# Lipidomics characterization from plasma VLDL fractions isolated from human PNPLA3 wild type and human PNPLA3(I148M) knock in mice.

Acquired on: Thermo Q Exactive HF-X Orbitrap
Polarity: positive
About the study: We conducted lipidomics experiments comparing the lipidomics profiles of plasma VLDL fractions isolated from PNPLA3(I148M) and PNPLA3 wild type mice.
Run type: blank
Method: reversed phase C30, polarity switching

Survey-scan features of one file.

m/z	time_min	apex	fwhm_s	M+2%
637.6246	18.52	2.7e5	54	-
660.6095	18.52	2.2e5	51	-
1326.1894	18.53	3.1e5	4	-
306.0311	18.53	2.4e5	38	-
408.3318	18.53	1.8e5	6	-
1311.1781	18.55	3.5e5	5	-
512.3010	18.55	2.9e5	67	-
790.5891	18.55	2.7e5	35	-
638.6277	18.55	2.2e5	18	-
1169.3431	18.56	4.5e5	4	-
961.8317	18.56	4.2e5	7	-
241.0955	18.56	3.4e5	11	-
241.1293	18.56	3.0e5	75	-
301.1619	18.56	3.0e5	39	-
345.1882	18.56	2.8e5	42	-
766.7169	18.56	2.8e5	52	-
201.1597	18.56	2.6e5	131	-
214.0498	18.56	2.5e5	44	-
227.2116	18.56	2.2e5	5	-
331.2087	18.56	1.9e5	23	-
282.0821	18.58	4.6e5	5	-
1130.1702	18.58	4.5e5	3	-
1113.2909	18.58	3.7e5	3	-
226.9514	18.58	3.6e5	303	-
576.5150	18.58	3.3e5	121	-
283.2126	18.58	2.9e5	26	-
1180.3285	18.58	2.7e5	3	-
268.1759	18.58	2.6e5	40	-
244.1655	18.58	2.4e5	25	-
409.1979	18.58	2.1e5	23	-
282.8221	18.59	4.0e5	5	-
659.5137	18.59	3.8e5	19	-
227.1865	18.59	3.3e5	155	-
681.4841	18.59	3.2e5	72	-
701.5825	18.59	2.6e5	5	-
875.7570	18.59	2.6e5	8	-
248.1351	18.59	2.5e5	30	-
546.2853	18.59	2.3e5	56	-
252.1447	18.59	2.3e5	14	-
313.1617	18.59	2.2e5	25	-
